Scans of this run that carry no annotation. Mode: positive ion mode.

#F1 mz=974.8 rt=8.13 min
226.9[100], 430.9[30], 362.9[25], 148.9[18], 434.9[17], 214.2[17], 157.1[16], 159.0[16], 301.2[16], 232.9[15], 298.9[15], 50.2[14], 285.1[14], 286.2[14]

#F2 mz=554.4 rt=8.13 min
554.4[100], 366.9[50], 215.1[36], 199.1[33], 216.9[32], 490.8[31], 501.7[29], 227.0[28], 338.8[28], 465.3[25], 144.0[25], 283.1[25], 462.8[25], 214.3[24]

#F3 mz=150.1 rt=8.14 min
133.1[100], 134.1[60], 120.1[56], 68.7[54], 121.1[52], 115.1[51], 119.1[47], 91.0[46], 125.0[45], 135.1[40], 81.2[19]

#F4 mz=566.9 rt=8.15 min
159.0[100], 227.0[93], 137.5[24], 158.7[22], 205.2[21], 365.2[20], 222.9[20], 457.3[20], 516.4[20], 390.8[19], 532.4[19], 91.0[18], 125.1[18], 129.1[17]

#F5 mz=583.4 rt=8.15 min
583.4[100], 409.7[17], 175.0[15], 266.9[15], 167.1[14], 141.0[14], 227.1[12], 179.1[12], 264.9[12], 369.1[11], 159.1[11], 227.0[11], 438.7[11], 539.4[11]

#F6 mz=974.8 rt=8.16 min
227.0[100], 159.0[48], 430.9[39], 362.9[28], 407.7[23], 338.5[21], 498.9[21], 731.2[21], 46.3[20], 229.0[18], 606.8[18], 632.8[18], 125.1[17], 229.1[17]

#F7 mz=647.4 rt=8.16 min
647.4[100], 159.0[64], 420.9[43], 364.2[38], 461.3[38], 647.2[36], 238.9[34], 240.9[34], 451.2[33], 461.0[32], 596.8[32], 644.5[32], 174.9[31], 226.9[29]

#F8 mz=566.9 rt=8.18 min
227.0[100], 159.0[69], 367.1[21], 53.4[18], 205.1[18], 294.9[18], 148.2[17], 91.0[17], 99.2[16], 124.9[16], 310.2[16], 329.2[16], 532.4[16], 563.4[16]

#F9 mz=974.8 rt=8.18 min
227.0[100], 159.0[39], 362.9[35], 430.9[33], 294.9[23], 243.9[21], 509.8[19], 283.2[18], 561.3[17], 141.8[16], 120.6[16], 636.5[16], 499.3[15], 717.6[15]

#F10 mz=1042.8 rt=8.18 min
227.0[100], 498.9[25], 362.9[22], 430.9[20], 186.3[20], 717.7[19], 82.7[18], 295.9[16], 431.9[16], 371.3[16], 673.8[16], 294.9[15], 387.0[14], 315.8[13]

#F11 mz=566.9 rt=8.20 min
159.0[100], 226.9[57], 159.0[39], 532.3[31], 196.1[27], 450.8[26], 532.9[26], 70.8[22], 500.7[21], 202.9[20], 230.9[20], 89.7[20], 322.5[19], 564.6[19]

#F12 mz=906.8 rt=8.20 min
227.0[100], 159.0[94], 430.9[75], 294.9[59], 362.9[46], 437.2[37], 498.9[37], 362.9[35], 805.1[34], 779.1[33], 277.8[32], 567.5[32], 206.1[29], 78.4[28]

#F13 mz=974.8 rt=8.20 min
226.9[100], 362.9[86], 430.9[85], 430.9[60], 159.0[42], 326.7[38], 498.9[36], 431.1[28], 699.3[27], 224.2[26], 78.9[25], 335.2[25], 375.2[24], 495.9[24]

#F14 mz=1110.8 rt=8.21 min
227.0[100], 362.9[83], 430.9[65], 498.9[40], 294.9[38], 362.9[31], 159.0[27], 300.1[27], 842.7[26], 688.3[25], 123.0[24], 470.7[24], 301.3[23], 612.8[23]

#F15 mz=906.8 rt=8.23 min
227.0[100], 362.9[37], 294.9[24], 430.9[19], 159.0[18], 424.2[15], 233.1[14], 670.8[14], 311.3[14], 217.1[13], 145.0[13], 141.1[13], 213.0[13], 702.9[13]

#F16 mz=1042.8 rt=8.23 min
227.0[100], 430.9[87], 362.9[42], 432.0[26], 567.0[26], 504.9[23], 498.9[23], 142.1[19], 222.1[19], 645.3[19], 371.2[18], 501.3[18], 867.5[17], 363.9[16]

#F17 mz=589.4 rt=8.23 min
589.4[100], 184.9[47], 589.5[43], 586.6[39], 555.5[34], 143.9[32], 184.9[31], 190.8[30], 183.2[29], 552.4[29], 554.9[26], 480.9[26], 252.9[25], 500.4[25]

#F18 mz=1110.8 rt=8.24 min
227.0[100], 430.9[98], 362.9[49], 159.0[48], 880.8[45], 886.7[42], 325.2[38], 492.4[38], 854.9[37], 294.9[36], 56.4[34], 814.8[34], 451.1[33], 837.7[33]

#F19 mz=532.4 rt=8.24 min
532.4[100], 373.3[49], 159.0[43], 199.2[43], 70.3[42], 228.0[41], 517.5[40], 127.3[36], 329.2[35], 301.1[35], 144.1[34], 189.1[33], 454.3[32], 226.9[32]

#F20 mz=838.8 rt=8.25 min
226.9[100], 159.0[33], 294.9[20], 362.9[17], 227.0[12], 430.9[12], 295.0[11], 45.7[11], 71.8[10], 457.3[10], 556.8[9], 79.5[9], 195.7[9], 349.2[9]

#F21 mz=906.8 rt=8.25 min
227.0[100], 362.9[67], 159.0[64], 430.9[32], 127.6[31], 228.0[29], 454.3[24], 887.7[24], 903.1[24], 451.8[23], 904.6[23], 178.1[22], 691.9[22], 254.2[22]

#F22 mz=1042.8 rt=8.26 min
227.0[100], 430.9[64], 159.0[44], 1042.7[39], 715.1[32], 294.9[31], 781.7[31], 591.1[28], 227.0[27], 817.2[27], 228.0[26], 471.3[26], 749.6[26], 863.8[25]

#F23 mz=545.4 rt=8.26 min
545.4[100], 252.7[40], 110.4[36], 298.9[36], 91.0[35], 159.0[35], 457.4[33], 468.2[33], 135.0[32], 543.5[32], 343.2[31], 121.1[30], 162.9[29], 403.3[29]

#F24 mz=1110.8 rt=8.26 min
227.0[100], 159.0[39], 566.9[26], 362.9[22], 798.2[19], 56.7[18], 446.3[18], 830.8[18], 389.2[17], 662.0[17], 294.9[17], 772.8[17], 415.9[16], 552.4[16]

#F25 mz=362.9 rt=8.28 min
159.0[100], 220.5[40], 303.2[36], 168.8[36], 227.0[33], 304.2[31], 233.1[31], 95.1[27], 70.2[20], 222.8[12], 306.9[9], 308.3[9], 200.0[4]

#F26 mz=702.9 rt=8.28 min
227.0[100], 159.0[54], 362.9[20], 601.5[15], 177.0[14], 678.1[14], 177.1[13], 648.6[13], 700.0[13], 700.5[13], 377.2[12], 356.1[12], 159.0[12], 235.1[11]

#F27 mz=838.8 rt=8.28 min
227.0[100], 159.0[52], 362.9[33], 228.0[16], 79.7[15], 235.5[14], 159.0[14], 47.2[13], 255.1[12], 488.4[12], 294.9[12], 260.7[11], 263.1[11], 100.4[11]

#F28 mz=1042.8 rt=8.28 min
226.9[100], 159.0[71], 430.9[64], 498.9[62], 362.9[46], 392.1[39], 555.4[37], 281.2[36], 55.5[36], 134.6[34], 135.0[34], 687.4[32], 91.0[31], 363.0[31]

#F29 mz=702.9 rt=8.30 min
227.0[100], 159.0[51], 362.9[18], 377.3[13], 376.2[13], 93.6[12], 637.6[11], 273.2[11], 493.2[11], 429.8[11], 700.0[11], 91.0[10], 488.8[10], 81.1[10]

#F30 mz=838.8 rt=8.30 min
227.0[100], 159.0[38], 362.9[26], 430.9[19], 294.9[15], 227.0[14], 601.8[12], 226.3[12], 802.0[12], 177.0[11], 340.0[11], 393.2[10], 489.3[10], 782.6[10]

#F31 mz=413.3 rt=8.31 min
413.3[100], 277.2[23], 114.0[22], 216.5[18], 345.2[18], 141.0[17], 235.1[17], 300.9[16], 371.1[15], 159.0[14], 297.3[14], 371.2[13], 411.6[8], 413.0[8]

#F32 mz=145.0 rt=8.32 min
124.0[100], 104.0[87], 122.0[57], 124.0[40], 83.6[34], 132.1[32], 134.0[32], 120.6[27], 132.0[26], 132.8[26], 116.1[20]

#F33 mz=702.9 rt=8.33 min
227.0[100], 159.0[23], 228.0[14], 53.7[13], 307.2[12], 160.0[11], 294.9[11], 362.9[11], 91.9[10], 301.1[10], 355.2[10], 440.8[10], 295.1[9], 99.5[9]

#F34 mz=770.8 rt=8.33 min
227.0[100], 159.0[81], 294.9[30], 430.9[24], 227.9[23], 182.6[22], 217.2[22], 349.2[22], 88.7[21], 745.5[21], 170.0[20], 635.4[20], 700.0[20], 103.2[19]

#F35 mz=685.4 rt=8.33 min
685.4[100], 226.9[54], 683.6[47], 685.6[44], 538.8[40], 682.5[40], 343.2[39], 478.8[39], 189.1[35], 662.5[35], 141.0[34], 459.8[34], 543.8[33], 685.5[33]

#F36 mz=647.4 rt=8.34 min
647.4[100], 612.4[39], 117.7[34], 416.9[32], 312.9[29], 496.3[29], 577.3[28], 532.7[27], 605.1[27], 612.9[27], 159.0[25], 195.0[24], 405.2[24], 554.7[24]

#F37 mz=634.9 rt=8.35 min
159.0[100], 227.0[80], 228.0[19], 635.0[19], 91.0[14], 266.3[12], 413.2[12], 533.8[12], 159.0[11], 172.8[11], 160.0[11], 305.1[11], 573.5[11], 214.7[11]

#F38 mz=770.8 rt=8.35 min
227.0[100], 159.0[45], 362.9[29], 124.4[15], 108.1[15], 298.9[14], 413.3[14], 267.1[13], 551.7[13], 302.3[12], 363.9[12], 565.1[12], 587.8[12], 415.3[12]

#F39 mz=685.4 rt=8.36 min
685.4[100], 159.0[31], 685.6[31], 55.0[25], 329.6[24], 265.1[23], 91.1[22], 234.2[22], 642.4[22], 162.9[22], 261.1[22], 655.9[21], 123.0[21], 372.3[21]

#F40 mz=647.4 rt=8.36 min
647.5[100], 535.3[55], 611.4[36], 262.9[35], 539.3[35], 185.3[34], 490.4[32], 141.0[32], 227.0[29], 265.2[29], 308.9[29], 310.9[29], 611.8[29], 276.1[29]

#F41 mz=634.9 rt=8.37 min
227.0[100], 159.0[96], 433.3[21], 313.2[17], 338.9[16], 501.0[15], 160.0[14], 87.2[14], 283.3[14], 93.9[14], 175.1[14], 191.0[14], 350.3[14], 226.9[13]

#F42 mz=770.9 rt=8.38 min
227.0[100], 362.9[35], 159.0[26], 228.9[18], 177.0[16], 155.1[15], 359.6[15], 639.6[15], 498.9[14], 362.3[13], 570.3[13], 123.0[12], 140.1[12], 170.8[12]

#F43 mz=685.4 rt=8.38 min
685.4[100], 227.0[39], 200.9[21], 561.4[20], 117.0[18], 588.5[17], 54.5[17], 485.4[17], 173.6[16], 279.1[16], 683.9[16], 496.3[16], 683.5[16], 181.1[15]

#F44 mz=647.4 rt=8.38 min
647.5[100], 222.9[39], 535.3[33], 172.1[32], 576.4[31], 644.1[31], 644.9[30], 231.0[30], 91.0[27], 536.4[27], 141.1[27], 308.9[27], 475.7[27], 645.4[27]

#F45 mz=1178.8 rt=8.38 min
227.0[100], 404.4[55], 159.0[53], 1050.5[50], 362.9[42], 267.1[41], 430.9[40], 1047.0[39], 776.1[35], 918.2[35], 566.9[34], 906.7[33], 677.3[32], 661.7[31]

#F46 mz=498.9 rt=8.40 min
159.0[100], 91.0[43], 227.0[34], 135.1[33], 182.9[33], 496.3[30], 144.9[29], 322.9[29], 68.9[28], 166.2[28], 359.1[28], 496.8[28], 112.6[27], 162.9[27]

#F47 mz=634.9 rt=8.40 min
227.0[100], 159.0[31], 634.9[23], 604.4[20], 263.2[19], 95.1[17], 430.4[17], 609.4[17], 301.2[17], 229.0[16], 294.1[16], 108.1[16], 574.3[16], 91.0[15]

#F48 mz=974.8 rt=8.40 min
227.0[100], 362.9[62], 159.0[44], 371.2[28], 430.9[25], 237.9[21], 651.9[20], 299.1[19], 294.9[19], 544.3[19], 369.2[17], 437.2[17], 359.2[17], 836.1[17]

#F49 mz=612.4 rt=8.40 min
612.4[100], 132.5[29], 227.0[28], 547.8[26], 135.0[26], 159.0[24], 475.1[24], 577.4[24], 609.8[24], 610.7[23], 612.3[23], 343.1[22], 576.4[22], 610.3[20]

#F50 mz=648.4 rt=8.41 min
535.3[100], 612.4[85], 159.0[79], 423.2[72], 648.5[66], 537.3[65], 620.0[65], 108.1[61], 167.1[57], 604.8[57], 151.0[56], 461.3[56], 368.2[54], 306.9[53]

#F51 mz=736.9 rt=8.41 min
159.0[100], 227.0[65], 437.2[49], 713.8[38], 297.1[36], 302.2[33], 228.0[32], 310.9[32], 645.2[32], 280.1[31], 668.4[31], 284.8[30], 583.9[30], 407.1[29]

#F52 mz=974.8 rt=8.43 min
227.0[100], 430.9[64], 301.2[45], 362.9[44], 52.6[33], 682.9[33], 527.8[32], 437.2[31], 52.5[29], 159.0[29], 762.4[28], 133.0[27], 297.0[27], 615.5[27]

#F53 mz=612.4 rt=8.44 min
612.4[100], 61.4[31], 612.6[31], 443.4[30], 261.1[28], 610.1[27], 553.6[26], 555.4[25], 177.1[25], 427.3[25], 509.4[24], 135.0[24], 339.1[24], 610.4[24]

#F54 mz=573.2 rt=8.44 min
301.2[100], 571.5[83], 571.5[81], 573.5[57], 203.1[55], 372.2[55], 373.2[53], 289.2[48], 537.6[47], 159.0[46], 538.3[46], 555.4[46], 573.4[46], 302.2[44]

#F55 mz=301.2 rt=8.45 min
269.1[100], 153.1[94], 229.2[62], 204.5[10]

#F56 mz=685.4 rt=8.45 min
685.4[100], 109.1[11], 226.9[11], 255.2[10], 618.0[10], 447.2[10], 343.2[9], 415.2[9], 503.5[9], 627.0[9], 438.8[9], 279.0[9], 527.5[9], 199.1[9]

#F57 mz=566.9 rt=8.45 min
227.0[100], 159.0[79], 227.9[47], 113.5[34], 532.3[31], 564.4[28], 127.6[26], 292.2[24], 495.2[24], 564.3[23], 238.1[23], 566.5[22], 349.2[22], 390.9[22]

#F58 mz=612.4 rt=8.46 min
612.4[100], 567.9[20], 610.7[16], 184.9[15], 266.3[14], 101.1[12], 610.1[12], 549.4[11], 162.9[10], 550.3[10], 100.3[10], 437.2[10], 510.3[10], 470.9[9]

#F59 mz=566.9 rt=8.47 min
226.9[100], 159.0[75], 189.0[26], 60.6[25], 142.9[23], 418.3[23], 399.9[22], 133.1[22], 298.9[21], 380.2[21], 545.9[21], 252.9[21], 52.2[20], 232.1[20]

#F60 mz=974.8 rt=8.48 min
227.0[100], 362.9[61], 294.9[49], 430.9[41], 566.9[25], 159.0[25], 99.1[22], 548.3[22], 307.2[18], 120.4[17], 366.9[17], 73.7[17], 693.0[17], 447.9[15]

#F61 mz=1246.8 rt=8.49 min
227.0[100], 362.9[58], 566.9[38], 635.9[32], 565.6[28], 702.9[27], 951.6[27], 568.9[26], 363.1[26], 692.4[25], 294.9[24], 767.0[24], 999.8[24], 284.0[24]

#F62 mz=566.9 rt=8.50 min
159.0[100], 227.0[53], 137.0[23], 155.1[23], 399.3[22], 502.5[20], 228.0[20], 141.3[18], 91.0[18], 536.3[17], 270.9[17], 438.3[17], 533.3[17], 184.9[16]

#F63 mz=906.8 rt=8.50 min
227.0[100], 159.0[50], 362.9[33], 363.9[20], 563.2[18], 430.9[16], 91.0[16], 361.0[15], 809.7[15], 294.9[15], 317.7[14], 412.8[14], 347.1[14], 844.6[14]

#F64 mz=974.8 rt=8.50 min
227.0[100], 362.9[40], 430.9[25], 159.0[25], 691.8[21], 91.0[19], 927.3[18], 538.4[18], 54.4[17], 420.9[17], 226.6[17], 314.3[17], 247.3[16], 86.8[16]

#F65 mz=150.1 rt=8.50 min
134.1[100], 133.1[64], 117.1[52], 134.1[50], 48.8[48], 117.0[48], 118.0[46], 121.1[46], 77.5[44], 99.3[44], 150.1[40], 111.1[39], 94.1[38], 132.1[38]

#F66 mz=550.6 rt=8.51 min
550.6[100], 179.0[46], 300.9[38], 547.3[38], 348.9[37], 550.7[36], 329.2[35], 159.0[34], 474.9[32], 226.9[29], 177.1[28], 260.2[28], 514.8[28], 530.8[28]

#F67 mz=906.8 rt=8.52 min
227.0[100], 159.0[35], 430.9[22], 362.9[15], 294.9[8], 431.9[7], 91.1[7], 890.3[7], 906.6[7], 145.5[7], 329.3[6], 435.0[6], 677.7[6], 128.8[6]

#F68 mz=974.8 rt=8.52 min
227.0[100], 362.9[52], 159.0[17], 673.7[14], 794.8[13], 430.9[13], 271.1[12], 71.6[11], 361.2[10], 366.9[10], 437.2[10], 637.3[10], 566.9[10], 688.9[10]

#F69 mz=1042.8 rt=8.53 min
227.0[100], 430.9[81], 362.9[41], 566.9[35], 498.9[33], 577.8[24], 91.0[23], 294.9[22], 320.2[22], 376.3[22], 133.0[22], 259.1[22], 266.0[21], 144.3[21]

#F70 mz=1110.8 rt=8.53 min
227.0[100], 362.9[50], 498.9[43], 638.6[23], 622.6[23], 83.9[22], 879.9[21], 901.9[20], 661.9[19], 729.5[19], 173.6[18], 320.9[18], 808.7[18], 237.1[17]

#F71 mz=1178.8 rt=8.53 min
227.0[100], 430.9[96], 362.9[45], 159.0[39], 702.9[33], 329.2[30], 51.5[27], 498.9[25], 706.9[25], 232.3[24], 566.9[24], 1177.2[24], 531.4[22], 564.3[22]

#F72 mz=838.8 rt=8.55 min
227.0[100], 159.0[42], 362.9[40], 430.9[26], 228.0[21], 294.9[14], 116.2[12], 137.6[11], 161.5[11], 461.3[11], 409.5[11], 88.9[11], 115.4[11], 577.4[11]

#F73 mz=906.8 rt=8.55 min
227.0[100], 362.9[26], 294.9[13], 159.0[12], 430.9[11], 466.2[8], 90.8[7], 65.0[7], 700.8[7], 60.4[7], 271.0[7], 286.1[6], 346.9[6], 501.5[6]

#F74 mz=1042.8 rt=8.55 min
227.0[100], 362.9[42], 430.9[29], 498.9[21], 685.0[18], 221.6[16], 128.6[14], 225.1[13], 159.0[13], 320.9[13], 445.0[13], 778.7[13], 175.0[13], 294.9[13]

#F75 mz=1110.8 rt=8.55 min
227.0[100], 362.9[57], 159.0[25], 81.9[22], 430.9[22], 295.0[17], 814.7[17], 110.4[16], 192.7[16], 221.1[16], 750.9[15], 879.2[15], 695.7[15], 427.2[15]

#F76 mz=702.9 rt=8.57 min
159.0[100], 227.0[97], 227.0[19], 127.6[14], 431.4[12], 467.3[11], 359.9[11], 111.1[10], 158.0[10], 702.7[10], 322.0[10], 202.1[10], 686.5[10], 333.2[10]

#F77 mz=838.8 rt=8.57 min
226.9[100], 159.0[37], 362.9[34], 294.9[29], 430.9[23], 71.7[12], 277.2[11], 160.2[10], 451.2[9], 47.4[9], 138.0[9], 522.8[9], 835.7[9], 151.5[9]

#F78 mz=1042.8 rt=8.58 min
227.0[100], 159.0[28], 430.9[25], 498.9[21], 566.9[19], 487.4[19], 720.0[18], 794.9[16], 500.9[16], 636.9[15], 406.9[15], 758.8[14], 227.0[14], 275.2[14]

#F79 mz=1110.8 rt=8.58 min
227.0[100], 430.9[54], 498.9[43], 362.9[43], 570.8[33], 242.9[30], 159.0[29], 488.8[27], 422.8[26], 160.1[25], 406.9[24], 139.4[24], 545.4[23], 92.9[22]

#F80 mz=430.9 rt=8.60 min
159.0[100], 227.0[73], 136.1[54], 95.3[51], 230.9[51], 375.2[51], 428.3[51], 184.9[49], 311.3[49], 201.8[48], 62.8[45], 109.1[43], 312.3[43], 213.1[41]

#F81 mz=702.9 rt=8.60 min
227.0[100], 159.0[46], 682.5[13], 700.5[13], 700.1[12], 228.0[11], 97.2[11], 575.8[10], 103.0[10], 665.5[10], 213.6[10], 700.4[10], 672.0[10], 362.9[10]

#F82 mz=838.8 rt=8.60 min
227.0[100], 159.0[45], 362.9[30], 228.0[12], 178.3[11], 819.2[10], 430.9[10], 231.1[10], 301.2[10], 367.9[10], 819.1[10], 174.1[9], 341.1[9], 345.0[9]

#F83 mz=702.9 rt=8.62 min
227.0[100], 159.0[50], 162.9[25], 362.9[17], 672.9[16], 682.8[16], 308.9[16], 253.9[15], 228.0[14], 448.3[13], 80.2[13], 271.2[13], 587.4[13], 203.1[13]

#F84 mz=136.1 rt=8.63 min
121.1[100], 136.1[86], 120.1[85], 106.1[70], 107.1[55], 54.0[44], 120.7[41], 104.0[38], 57.1[31], 122.1[26]

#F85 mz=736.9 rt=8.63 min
227.0[100], 733.5[56], 159.0[54], 371.3[33], 575.0[32], 457.3[31], 163.1[30], 225.0[28], 611.9[28], 177.1[27], 437.9[27], 229.0[27], 385.2[26], 690.5[25]

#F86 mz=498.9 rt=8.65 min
159.0[100], 226.9[91], 271.2[29], 149.1[29], 160.0[27], 184.9[26], 430.8[25], 252.9[23], 375.2[23], 199.1[23], 324.9[22], 496.8[22], 99.6[22], 222.0[22]

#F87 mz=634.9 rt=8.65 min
226.9[100], 159.0[80], 228.0[31], 137.1[27], 615.9[25], 569.6[24], 249.1[23], 610.7[22], 133.0[20], 204.4[20], 292.2[20], 298.9[20], 632.3[20], 185.2[19]

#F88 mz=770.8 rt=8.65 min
226.9[100], 159.0[32], 229.0[13], 362.9[12], 91.0[12], 767.6[10], 294.9[8], 222.4[8], 228.0[8], 768.7[8], 48.0[8], 87.1[8], 363.0[8], 127.4[7]

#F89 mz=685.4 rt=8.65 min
685.4[100], 650.9[37], 685.6[29], 472.8[24], 226.9[24], 165.1[22], 291.2[22], 421.9[21], 184.9[21], 667.5[21], 611.8[20], 680.7[20], 298.9[19], 457.4[19]

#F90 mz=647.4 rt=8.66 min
647.4[100], 535.3[63], 597.4[28], 536.4[26], 629.1[25], 184.9[22], 434.3[22], 123.1[21], 244.9[21], 423.2[21], 516.3[21], 644.7[21], 570.8[20], 348.9[20]

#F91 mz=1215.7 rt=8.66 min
227.0[100], 1215.8[42], 318.9[28], 122.2[28], 1029.3[26], 605.1[26], 933.7[25], 872.2[24], 108.0[24], 362.9[23], 982.8[23], 490.9[23], 335.2[22], 582.8[22]

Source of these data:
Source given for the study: Actinomyces
MS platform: maXis
Dataset: ICBG Stuffs Upload
Keywords: proteomics
MassIVE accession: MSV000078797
